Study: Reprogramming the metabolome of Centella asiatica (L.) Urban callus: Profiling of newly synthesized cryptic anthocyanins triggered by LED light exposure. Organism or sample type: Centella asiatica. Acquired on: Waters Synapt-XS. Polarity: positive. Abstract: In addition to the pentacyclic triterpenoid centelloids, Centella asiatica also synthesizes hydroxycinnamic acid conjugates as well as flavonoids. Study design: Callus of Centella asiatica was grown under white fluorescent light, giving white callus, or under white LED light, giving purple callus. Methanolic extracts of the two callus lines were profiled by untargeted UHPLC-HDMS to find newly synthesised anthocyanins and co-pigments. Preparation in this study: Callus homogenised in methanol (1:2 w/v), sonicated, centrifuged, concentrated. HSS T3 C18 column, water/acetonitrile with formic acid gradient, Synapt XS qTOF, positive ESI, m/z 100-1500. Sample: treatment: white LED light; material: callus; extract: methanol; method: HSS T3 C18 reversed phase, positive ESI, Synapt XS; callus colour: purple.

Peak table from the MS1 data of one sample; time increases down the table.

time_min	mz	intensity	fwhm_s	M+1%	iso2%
5.55	195.085	2.4e2	3	-	-
5.55	195.080	3.7e2	4	-	-
5.56	219.153	3.0e2	6	-	-
5.57	322.213	4.2e2	5	23	-
5.57	224.147	2.7e2	13	-	-
5.57	276.176	2.3e2	4	-	-
5.57	381.181	3.3e2	2	-	-
5.57	276.180	2.5e2	2	-	-
5.58	366.210	3.6e2	5	-	-
5.58	191.009	2.0e2	10	-	-
5.58	308.161	5.3e2	3	-	-
5.58	391.114	2.1e2	3	-	-
5.58	322.211	5.5e2	2	-	-
5.58	403.212	3.1e2	8	-	-
5.59	401.279	2.3e2	1	-	-
5.59	190.163	2.0e2	3	-	-
5.60	245.116	3.1e2	2	-	-
5.60	261.167	2.2e2	2	-	-
5.60	280.123	2.3e2	4	-	-
5.61	245.119	2.7e2	2	-	-
5.62	313.117	2.0e2	2	-	-
5.62	381.229	4.0e2	3	-	-
5.63	476.231	5.3e2	7	38	-
5.63	304.187	2.1e2	2	-	-
5.64	303.192	2.8e2	3	-	-
5.64	448.183	2.6e2	3	-	-
5.64	448.189	2.2e2	4	-	-
5.65	358.138	3.0e2	3	19	-
5.65	461.169	2.9e2	2	46	-
5.65	256.153	2.6e2	3	-	-
5.66	613.248	3.8e2	3	-	-
5.66	443.176	2.1e2	2	-	-
5.66	203.157	4.2e2	5	-	-
5.66	228.589	2.7e2	3	-	-
5.66	907.335	2.6e2	2	-	-
5.66	936.303	2.0e2	2	-	-
5.66	250.088	4.2e2	2	-	-
5.66	334.093	2.0e2	5	-	-
5.67	391.123	3.1e2	7	-	-
5.67	280.121	2.4e2	1	-	-
5.68	393.124	2.1e2	1	-	-
5.68	497.153	3.6e2	3	-	-
5.68	627.212	3.4e2	5	-	-
5.68	608.277	2.3e2	3	-	-
5.69	617.217	2.4e2	2	-	-
5.69	474.226	2.0e2	6	-	-
5.69	596.257	2.0e2	3	-	-
5.70	264.156	2.2e2	2	-	-
5.70	617.204	3.6e2	2	-	-
5.70	633.169	3.2e2	2	37	-
5.70	228.586	3.0e2	3	-	-
5.70	937.281	2.0e2	3	-	-
5.70	461.163	3.6e2	3	-	-
5.70	267.104	3.0e2	2	-	-
5.70	284.124	2.3e2	4	-	-
5.71	318.116	6.3e2	2	-	-
5.71	164.053	2.6e2	6	-	-
5.71	616.220	3.2e2	2	-	-
5.71	589.255	2.4e2	2	-	-
5.71	145.058	2.3e2	3	-	-
5.72	608.721	5.8e2	2	-	-
5.72	907.342	4.8e2	3	-	-
5.72	616.211	4.3e2	6	-	-
5.72	561.219	4.1e2	5	-	-
5.73	340.189	5.8e2	6	-	-
5.73	642.165	4.8e2	14	-	-
5.73	633.166	4.5e2	2	-	-
5.73	627.203	4.3e2	3	33	-
5.73	601.230	3.9e2	8	48	-
5.73	334.617	3.6e2	9	-	-
5.73	617.713	3.5e2	4	79	-
5.73	600.740	2.4e2	8	-	-
5.73	384.185	2.4e2	6	-	-
5.73	631.216	2.4e2	6	26	-
5.73	615.706	2.3e2	4	-	-
5.73	314.099	2.1e2	3	-	-
5.73	393.116	2.0e2	6	-	-
5.73	627.209	5.7e2	5	25	-
5.73	908.322	2.2e2	3	-	-
5.74	381.229	3.6e2	7	40	-
5.74	937.296	2.6e2	4	-	-
5.75	457.179	6.1e2	3	-	-
5.75	458.176	3.8e2	8	31	-
5.75	334.621	3.6e2	2	-	-
5.75	280.119	2.3e2	3	-	-
5.75	127.049	2.1e2	3	-	-
5.76	617.217	5.2e2	12	58	-
5.76	295.127	3.0e2	10	-	-
5.76	316.109	3.9e2	2	-	-
5.76	601.246	2.1e2	5	-	-
5.76	356.191	4.9e2	3	-	-
5.76	610.231	3.2e2	5	-	-
5.76	616.716	2.4e2	6	-	-
5.77	509.243	6.6e2	5	-	-
5.77	197.110	6.3e2	5	-	-
5.77	461.163	6.0e2	3	-	-
5.77	358.141	4.1e2	5	-	-
5.77	175.104	2.6e2	5	-	-
5.77	469.221	2.5e2	2	-	-
5.78	195.082	3.9e2	2	-	-
